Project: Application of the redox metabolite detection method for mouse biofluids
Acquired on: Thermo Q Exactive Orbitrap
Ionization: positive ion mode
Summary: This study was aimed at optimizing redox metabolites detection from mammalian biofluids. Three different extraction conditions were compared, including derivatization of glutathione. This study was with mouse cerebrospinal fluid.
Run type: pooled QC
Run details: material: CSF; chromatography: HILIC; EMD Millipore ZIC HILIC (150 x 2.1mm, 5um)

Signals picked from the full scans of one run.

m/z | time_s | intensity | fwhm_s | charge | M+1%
254.115 | 162 | 2.7e4 | 8 | - | -
358.201 | 162 | 2.7e4 | 11 | - | -
405.300 | 162 | 2.3e4 | 14 | - | -
510.311 | 164 | 2.6e4 | 44 | - | -
185.201 | 164 | 1.9e4 | 39 | - | -
129.091 | 164 | 1.9e4 | 6 | - | -
172.097 | 165 | 2.9e4 | 307 | - | -
336.105 | 165 | 2.4e4 | 69 | - | -
550.217 | 165 | 2.2e4 | 12 | - | -
210.170 | 165 | 1.8e4 | 20 | - | -
164.107 | 168 | 1.6e4 | 14 | - | -
145.122 | 170 | 2.5e4 | 33 | - | -
880.826 | 170 | 2.1e4 | 30 | - | -
168.138 | 170 | 2.1e4 | 17 | - | -
490.401 | 170 | 1.9e4 | 20 | - | -
159.065 | 170 | 1.9e4 | 17 | - | -
200.201 | 170 | 1.7e4 | 18 | - | -
825.771 | 171 | 3.1e4 | 136 | - | -
212.164 | 171 | 2.7e4 | 12 | - | -
846.751 | 171 | 2.5e4 | 60 | - | -
872.767 | 171 | 2.4e4 | 26 | - | -
182.009 | 171 | 2.3e4 | 21 | - | -
165.091 | 171 | 2.0e4 | 9 | - | -
890.813 | 173 | 2.5e4 | 30 | - | -
140.107 | 173 | 2.3e4 | 30 | - | -
372.319 | 173 | 2.0e4 | 23 | - | -
206.139 | 173 | 2.0e4 | 11 | - | -
616.477 | 173 | 1.6e4 | 12 | - | -
337.143 | 174 | 2.4e4 | 41 | - | -
374.924 | 174 | 2.2e4 | 24 | - | -
410.186 | 174 | 2.2e4 | 26 | - | -
116.016 | 174 | 2.2e4 | 27 | - | -
242.284 | 174 | 2.0e4 | 20 | - | -
293.195 | 174 | 1.8e4 | 30 | - | -
120.044 | 176 | 2.4e4 | 45 | - | -
738.658 | 176 | 1.9e4 | 11 | - | -
111.055 | 176 | 1.8e4 | 11 | - | -
521.381 | 177 | 2.7e4 | 44 | - | -
198.112 | 177 | 1.9e4 | 11 | - | -
314.146 | 177 | 1.8e4 | 27 | - | -
137.096 | 179 | 2.0e4 | 14 | - | -
417.040 | 180 | 3.0e4 | 18 | - | -
933.863 | 180 | 2.8e4 | 54 | - | -
252.159 | 180 | 2.3e4 | 24 | - | -
112.076 | 180 | 2.0e4 | 17 | - | -
239.128 | 180 | 1.9e4 | 38 | - | -
158.117 | 182 | 2.9e4 | 137 | - | -
333.299 | 182 | 2.6e4 | 36 | - | -
224.185 | 182 | 2.1e4 | 18 | - | -
285.200 | 182 | 2.1e4 | 23 | - | -
270.279 | 182 | 1.9e4 | 9 | - | -
74.113 | 182 | 1.8e4 | 11 | - | -
196.105 | 182 | 1.7e4 | 15 | - | -
369.351 | 183 | 2.0e4 | 9 | - | -
149.013 | 185 | 3.1e4 | 23 | - | -
305.303 | 185 | 2.7e4 | 47 | - | -
334.337 | 185 | 2.4e4 | 26 | - | -
136.076 | 185 | 2.3e4 | 51 | - | -
120.089 | 185 | 2.2e4 | 14 | - | -
839.785 | 185 | 1.9e4 | 17 | - | -
277.237 | 186 | 2.0e4 | 9 | - | -
166.134 | 186 | 1.6e4 | 11 | - | -
329.159 | 188 | 3.1e4 | 23 | - | -
256.092 | 188 | 2.8e4 | 14 | - | -
654.565 | 188 | 2.8e4 | 172 | - | -
170.117 | 188 | 2.8e4 | 35 | - | -
148.060 | 188 | 2.3e4 | 15 | - | -
221.138 | 188 | 1.8e4 | 18 | - | -
305.171 | 188 | 1.5e4 | 12 | - | -
326.377 | 190 | 3.2e4 | 132 | - | -
358.979 | 190 | 2.4e4 | 24 | - | -
279.180 | 190 | 2.4e4 | 20 | - | -
616.476 | 190 | 2.2e4 | 17 | - | -
221.074 | 190 | 2.1e4 | 18 | - | -
117.139 | 190 | 1.7e4 | 11 | - | -
479.945 | 191 | 2.9e4 | 14 | - | -
251.070 | 191 | 2.4e4 | 53 | - | -
256.175 | 191 | 2.3e4 | 20 | - | -
629.553 | 191 | 2.3e4 | 15 | - | -
496.420 | 191 | 2.1e4 | 30 | - | -
752.513 | 191 | 2.0e4 | 14 | - | -
198.112 | 193 | 1.9e4 | 15 | - | -
215.164 | 193 | 1.8e4 | 29 | - | -
322.258 | 194 | 2.0e4 | 17 | - | -
116.071 | 194 | 2.0e4 | 17 | - | -
200.201 | 196 | 2.3e4 | 23 | - | -
332.005 | 197 | 2.8e4 | 121 | - | -
235.154 | 197 | 2.6e4 | 108 | - | -
193.159 | 197 | 2.5e4 | 127 | - | -
865.801 | 197 | 2.3e4 | 21 | - | -
121.101 | 197 | 2.1e4 | 32 | - | -
477.397 | 197 | 2.0e4 | 45 | - | -
126.091 | 197 | 1.6e4 | 20 | - | -
488.889 | 199 | 3.2e4 | 12 | - | -
464.143 | 199 | 3.0e4 | 100 | - | -
922.839 | 199 | 2.5e4 | 9 | - | -
277.237 | 199 | 2.4e4 | 11 | - | -
268.190 | 199 | 2.2e4 | 30 | - | -
141.051 | 199 | 2.2e4 | 22 | - | -
154.050 | 199 | 2.0e4 | 15 | - | -
139.075 | 200 | 2.9e4 | 77 | - | -
141.066 | 200 | 2.7e4 | 21 | - | -
809.738 | 200 | 2.3e4 | 12 | - | -
449.293 | 200 | 2.0e4 | 26 | - | -
187.180 | 200 | 1.7e4 | 8 | - | -
137.025 | 200 | 1.5e4 | 11 | - | -
144.065 | 202 | 2.3e4 | 81 | - | -
155.047 | 202 | 1.9e4 | 20 | - | -
136.112 | 202 | 1.9e4 | 15 | - | -
806.721 | 205 | 2.9e4 | 65 | - | -
580.322 | 205 | 2.7e4 | 12 | - | -
372.319 | 205 | 2.3e4 | 18 | - | -
229.086 | 205 | 2.3e4 | 20 | - | -
685.614 | 205 | 2.1e4 | 42 | - | -
338.341 | 205 | 2.0e4 | 33 | - | -
126.055 | 205 | 2.0e4 | 10 | - | -
782.720 | 205 | 1.9e4 | 51 | - | -
319.284 | 205 | 1.9e4 | 11 | - | -
249.206 | 206 | 2.7e4 | 21 | - | -
252.159 | 206 | 2.3e4 | 15 | - | -
657.584 | 206 | 2.2e4 | 25 | - | -
662.020 | 206 | 2.1e4 | 11 | - | -
173.201 | 206 | 1.8e4 | 12 | - | -
425.363 | 206 | 1.8e4 | 8 | - | -
752.514 | 206 | 1.7e4 | 10 | - | -
284.294 | 208 | 2.2e4 | 97 | - | -
116.016 | 208 | 2.2e4 | 26 | - | -
183.138 | 209 | 2.9e4 | 35 | - | -
456.917 | 209 | 2.6e4 | 10 | - | -
880.826 | 209 | 2.3e4 | 13 | - | -
181.158 | 209 | 2.1e4 | 15 | - | -
489.360 | 209 | 2.1e4 | 43 | - | -
163.112 | 209 | 2.0e4 | 17 | - | -
145.122 | 209 | 1.7e4 | 10 | - | -
759.220 | 211 | 2.7e4 | 27 | 1 | 76
158.190 | 211 | 2.0e4 | 15 | - | -
550.217 | 211 | 2.0e4 | 18 | - | -
90.091 | 212 | 2.3e4 | 19 | - | -
224.185 | 212 | 2.2e4 | 58 | - | -
148.060 | 212 | 2.1e4 | 35 | - | -
79.021 | 214 | 3.0e4 | 144 | - | -
194.154 | 214 | 2.3e4 | 25 | - | -
213.185 | 214 | 2.3e4 | 18 | - | -
898.781 | 214 | 2.2e4 | 18 | - | -
140.107 | 214 | 2.0e4 | 18 | - | -
629.553 | 214 | 2.0e4 | 9 | - | -
278.268 | 215 | 3.3e4 | 326 | - | -
686.199 | 215 | 3.1e4 | 18 | - | -
539.163 | 215 | 2.3e4 | 71 | - | -
221.074 | 215 | 2.1e4 | 28 | - | -
116.071 | 215 | 1.9e4 | 49 | - | -
317.149 | 217 | 3.1e4 | 157 | - | -
510.310 | 217 | 2.6e4 | 52 | - | -
159.065 | 217 | 2.5e4 | 19 | - | -
221.138 | 217 | 2.2e4 | 29 | - | -
120.089 | 217 | 2.2e4 | 12 | - | -
210.170 | 217 | 1.8e4 | 15 | - | -
272.060 | 218 | 3.3e4 | 12 | - | -
448.349 | 218 | 3.2e4 | 311 | - | -
188.055 | 218 | 3.1e4 | 12 | - | -
441.946 | 218 | 3.0e4 | 13 | - | -
614.482 | 218 | 2.8e4 | 73 | - | -
181.122 | 218 | 2.7e4 | 89 | - | -
490.400 | 218 | 2.5e4 | 65 | - | -
682.596 | 218 | 2.4e4 | 9 | - | -
336.105 | 218 | 2.2e4 | 32 | - | -
482.272 | 218 | 2.2e4 | 24 | - | -
361.221 | 218 | 1.9e4 | 12 | - | -
156.102 | 218 | 1.7e4 | 10 | - | -
811.755 | 219 | 2.7e4 | 55 | - | -
333.299 | 219 | 2.6e4 | 177 | - | -
658.508 | 219 | 1.9e4 | 15 | - | -
496.420 | 219 | 1.9e4 | 12 | - | -
595.956 | 221 | 2.4e4 | 18 | - | -
388.341 | 221 | 1.9e4 | 10 | - | -
91.054 | 221 | 1.6e4 | 19 | - | -
144.065 | 222 | 3.0e4 | 21 | - | -
797.739 | 222 | 2.6e4 | 102 | - | -
191.179 | 222 | 2.0e4 | 13 | - | -
163.112 | 222 | 1.7e4 | 12 | - | -
626.534 | 222 | 1.7e4 | 12 | - | -
249.205 | 222 | 1.6e4 | 16 | - | -
270.315 | 224 | 2.9e4 | 245 | - | -
600.467 | 224 | 2.5e4 | 13 | - | -
334.337 | 224 | 2.3e4 | 44 | - | -
213.185 | 224 | 1.8e4 | 10 | - | -
284.331 | 225 | 3.0e4 | 120 | - | -
809.740 | 225 | 2.8e4 | 31 | - | -
792.705 | 225 | 2.8e4 | 102 | - | -
372.318 | 225 | 2.6e4 | 16 | - | -
95.060 | 225 | 2.0e4 | 9 | - | -
410.186 | 227 | 2.7e4 | 37 | - | -
369.351 | 227 | 2.4e4 | 32 | - | -
126.055 | 227 | 2.2e4 | 22 | - | -
473.320 | 227 | 2.0e4 | 19 | - | -
279.180 | 227 | 1.8e4 | 24 | - | -
404.235 | 228 | 2.9e4 | 284 | - | -
293.174 | 228 | 2.2e4 | 7 | - | -
168.138 | 228 | 2.1e4 | 49 | - | -
87.044 | 228 | 2.0e4 | 38 | - | -
812.976 | 228 | 1.9e4 | 10 | - | -
191.128 | 230 | 2.6e4 | 121 | - | -
102.055 | 230 | 2.4e4 | 9 | - | -
396.979 | 230 | 2.2e4 | 19 | - | -
872.767 | 230 | 2.2e4 | 30 | - | -
103.500 | 230 | 1.9e4 | 7 | - | -
417.238 | 230 | 1.9e4 | 40 | - | -
869.942 | 231 | 3.0e4 | 19 | - | -
213.087 | 231 | 2.6e4 | 15 | - | -
329.159 | 231 | 2.5e4 | 46 | - | -
203.183 | 231 | 2.4e4 | 21 | - | -
170.117 | 231 | 2.4e4 | 30 | - | -
838.781 | 231 | 2.3e4 | 12 | - | -
404.308 | 231 | 2.0e4 | 15 | - | -
154.086 | 233 | 2.6e4 | 97 | - | -
256.175 | 233 | 2.3e4 | 13 | - | -
181.159 | 233 | 1.7e4 | 12 | - | -
173.118 | 234 | 3.1e4 | 29 | - | -
444.032 | 234 | 2.2e4 | 10 | - | -
874.898 | 234 | 1.6e4 | 9 | - | -
780.705 | 236 | 2.3e4 | 44 | - | -
196.126 | 236 | 2.3e4 | 29 | - | -
179.128 | 236 | 1.9e4 | 19 | - | -
145.122 | 236 | 1.8e4 | 15 | - | -
459.988 | 237 | 2.5e4 | 10 | - | -
229.086 | 237 | 2.3e4 | 23 | - | -
220.199 | 237 | 2.2e4 | 18 | - | -
212.164 | 237 | 1.7e4 | 13 | - | -
136.112 | 237 | 1.5e4 | 7 | - | -
354.123 | 239 | 2.8e4 | 123 | - | -
337.143 | 239 | 2.6e4 | 47 | - | -
90.091 | 239 | 1.9e4 | 19 | - | -
238.180 | 239 | 1.8e4 | 9 | - | -
516.979 | 240 | 3.2e4 | 34 | - | -
332.999 | 240 | 2.8e4 | 58 | - | -
229.199 | 240 | 2.5e4 | 51 | - | -
171.076 | 240 | 1.9e4 | 27 | - | -
155.047 | 240 | 1.8e4 | 10 | - | -
595.956 | 241 | 2.7e4 | 12 | - | -
806.721 | 241 | 2.1e4 | 30 | - | -
337.031 | 241 | 2.1e4 | 7 | - | -
90.658 | 241 | 1.5e4 | 32 | - | -
663.452 | 243 | 2.9e4 | 12 | - | -
305.303 | 243 | 2.3e4 | 22 | - | -
116.016 | 243 | 2.1e4 | 29 | - | -
361.221 | 243 | 2.0e4 | 10 | - | -
343.187 | 243 | 1.8e4 | 16 | - | -
111.055 | 243 | 1.7e4 | 18 | - | -
138.055 | 244 | 2.3e4 | 59 | - | -
158.190 | 244 | 1.9e4 | 33 | - | -
165.091 | 244 | 1.9e4 | 13 | - | -
186.196 | 246 | 1.7e4 | 12 | - | -
259.190 | 246 | 1.7e4 | 16 | - | -
175.112 | 247 | 3.0e4 | 61 | - | -
740.674 | 247 | 2.5e4 | 72 | - | -
275.164 | 247 | 1.9e4 | 12 | - | -
156.102 | 247 | 1.8e4 | 12 | - | -
853.799 | 249 | 2.3e4 | 28 | - | -
411.178 | 249 | 1.8e4 | 13 | - | -
227.200 | 249 | 1.7e4 | 9 | - | -
398.976 | 250 | 3.0e4 | 24 | - | -
846.751 | 250 | 3.0e4 | 64 | - | -
577.413 | 250 | 2.9e4 | 44 | - | -
120.089 | 250 | 2.6e4 | 48 | - | -
835.756 | 250 | 2.2e4 | 7 | - | -
75.093 | 250 | 1.9e4 | 10 | - | -
278.247 | 250 | 1.8e4 | 21 | - | -
139.075 | 252 | 2.9e4 | 132 | - | -
405.299 | 252 | 2.7e4 | 109 | - | -
452.394 | 252 | 2.7e4 | 54 | - | -
172.141 | 252 | 2.6e4 | 237 | - | -
215.164 | 252 | 2.4e4 | 51 | - | -
686.200 | 252 | 2.2e4 | 51 | - | -
166.107 | 252 | 1.9e4 | 7 | - | -
657.584 | 253 | 1.9e4 | 15 | - | -
383.330 | 253 | 1.8e4 | 12 | - | -
221.074 | 253 | 1.7e4 | 12 | - | -
174.112 | 253 | 1.6e4 | 12 | - | -
145.122 | 253 | 1.4e4 | 15 | - | -
364.136 | 255 | 3.0e4 | 98 | - | -
847.755 | 255 | 1.8e4 | 9 | - | -
220.133 | 255 | 1.7e4 | 9 | - | -
293.174 | 255 | 1.7e4 | 13 | - | -
929.833 | 256 | 3.0e4 | 48 | - | -
821.740 | 256 | 2.9e4 | 51 | - | -
907.847 | 256 | 2.7e4 | 42 | - | -
306.300 | 256 | 2.5e4 | 265 | - | -
863.786 | 256 | 2.5e4 | 23 | - | -
464.144 | 256 | 2.5e4 | 20 | - | -
336.105 | 256 | 2.5e4 | 30 | - | -
880.826 | 256 | 2.5e4 | 57 | - | -
425.363 | 256 | 2.4e4 | 65 | - | -
213.185 | 256 | 2.2e4 | 15 | - | -
934.875 | 256 | 2.1e4 | 11 | - | -
319.283 | 258 | 2.6e4 | 40 | - | -
118.086 | 258 | 2.4e4 | 39 | - | -
239.128 | 258 | 2.4e4 | 74 | - | -
832.238 | 258 | 2.2e4 | 126 | - | -
489.360 | 258 | 2.1e4 | 24 | - | -
294.263 | 258 | 2.0e4 | 24 | - | -
249.206 | 258 | 1.7e4 | 16 | - | -
284.294 | 259 | 2.3e4 | 69 | - | -
277.237 | 259 | 1.9e4 | 25 | - | -
141.051 | 259 | 1.7e4 | 24 | - | -
795.724 | 261 | 3.0e4 | 94 | - | -
144.175 | 261 | 2.2e4 | 20 | - | -
157.097 | 261 | 2.2e4 | 17 | - | -
293.195 | 261 | 2.0e4 | 11 | - | -
144.065 | 262 | 2.4e4 | 66 | - | -
261.120 | 262 | 2.0e4 | 18 | - | -
275.164 | 262 | 1.8e4 | 23 | - | -
277.179 | 264 | 2.3e4 | 50 | - | -
410.186 | 265 | 2.2e4 | 20 | - | -
665.464 | 265 | 2.1e4 | 11 | - | -
496.420 | 265 | 1.9e4 | 12 | - | -
713.646 | 265 | 1.8e4 | 17 | - | -
759.220 | 267 | 2.7e4 | 47 | - | -
837.770 | 267 | 2.7e4 | 76 | - | -
493.349 | 267 | 2.5e4 | 17 | - | -
196.126 | 267 | 2.3e4 | 115 | - | -
268.190 | 267 | 2.2e4 | 17 | - | -
195.138 | 267 | 2.0e4 | 26 | - | -
128.071 | 267 | 2.0e4 | 26 | - | -
685.615 | 268 | 2.2e4 | 47 | - | -
416.214 | 268 | 2.1e4 | 17 | - | -
449.293 | 268 | 1.7e4 | 12 | - | -
221.074 | 268 | 1.4e4 | 11 | - | -
305.303 | 270 | 2.3e4 | 27 | - | -
167.081 | 270 | 2.2e4 | 33 | - | -
180.102 | 270 | 2.1e4 | 32 | - | -
224.185 | 270 | 2.0e4 | 27 | - | -
262.143 | 270 | 2.0e4 | 15 | - | -
738.659 | 270 | 1.8e4 | 21 | - | -
352.305 | 270 | 1.8e4 | 14 | - | -
444.308 | 270 | 1.8e4 | 6 | - | -
154.086 | 270 | 1.7e4 | 11 | - | -
221.138 | 271 | 2.1e4 | 33 | - | -
442.938 | 273 | 2.6e4 | 65 | - | -
811.756 | 273 | 1.7e4 | 12 | - | -
120.044 | 274 | 2.5e4 | 26 | - | -
369.351 | 274 | 2.3e4 | 27 | - | -
682.596 | 274 | 2.1e4 | 69 | - | -
510.311 | 274 | 2.1e4 | 32 | - | -
87.044 | 276 | 2.1e4 | 14 | - | -
270.279 | 276 | 1.9e4 | 21 | - | -
361.222 | 276 | 1.7e4 | 27 | - | -
838.781 | 277 | 3.3e4 | 62 | - | -
358.201 | 277 | 2.2e4 | 12 | - | -
388.341 | 277 | 2.1e4 | 41 | - | -
175.131 | 277 | 2.1e4 | 20 | - | -
663.453 | 277 | 2.1e4 | 12 | - | -
890.813 | 277 | 1.9e4 | 32 | - | -
426.209 | 277 | 1.8e4 | 18 | - | -
933.863 | 279 | 2.7e4 | 66 | - | -
142.086 | 279 | 2.3e4 | 48 | - | -
863.785 | 279 | 2.3e4 | 11 | - | -
170.117 | 279 | 2.2e4 | 18 | - | -
657.584 | 279 | 2.1e4 | 24 | - | -
806.721 | 279 | 2.1e4 | 23 | - | -
174.112 | 279 | 1.9e4 | 27 | - | -
273.253 | 279 | 1.8e4 | 11 | - | -
866.812 | 279 | 1.7e4 | 23 | - | -
782.720 | 280 | 2.4e4 | 23 | - | -
122.096 | 280 | 2.4e4 | 66 | - | -
155.047 | 280 | 2.0e4 | 11 | - | -
293.195 | 280 | 1.8e4 | 14 | - | -
665.465 | 280 | 1.7e4 | 14 | - | -
752.513 | 280 | 1.6e4 | 18 | - | -
126.055 | 282 | 2.5e4 | 17 | - | -
159.065 | 282 | 2.2e4 | 32 | - | -
337.143 | 284 | 2.2e4 | 30 | - | -
158.190 | 284 | 2.0e4 | 9 | - | -
163.112 | 284 | 2.0e4 | 44 | - | -
378.357 | 284 | 1.9e4 | 21 | - | -
137.025 | 284 | 1.6e4 | 17 | - | -
200.201 | 285 | 2.9e4 | 72 | - | -
179.128 | 285 | 2.2e4 | 26 | - | -
144.102 | 285 | 1.9e4 | 33 | - | -
121.086 | 285 | 1.9e4 | 24 | - | -
227.164 | 285 | 1.7e4 | 17 | - | -
502.917 | 285 | 1.6e4 | 14 | - | -
203.183 | 287 | 3.2e4 | 84 | - | -
99.055 | 287 | 2.5e4 | 74 | - | -
614.481 | 287 | 2.5e4 | 11 | - | -
212.164 | 287 | 2.3e4 | 109 | - | -
129.066 | 287 | 2.0e4 | 18 | - | -
126.091 | 288 | 2.4e4 | 112 | - | -
346.310 | 288 | 2.1e4 | 15 | - | -
170.154 | 288 | 1.7e4 | 9 | - | -
319.078 | 288 | 1.6e4 | 17 | - | -
437.079 | 290 | 2.2e4 | 21 | - | -
268.190 | 290 | 2.0e4 | 21 | - | -
87.044 | 290 | 1.9e4 | 74 | - | -
626.534 | 290 | 1.5e4 | 14 | - | -
490.400 | 293 | 1.9e4 | 33 | - | -
159.100 | 293 | 1.8e4 | 15 | - | -
336.105 | 294 | 2.5e4 | 69 | - | -
128.101 | 294 | 1.9e4 | 11 | - | -
814.932 | 296 | 2.9e4 | 15 | - | -
837.915 | 296 | 2.1e4 | 11 | - | -
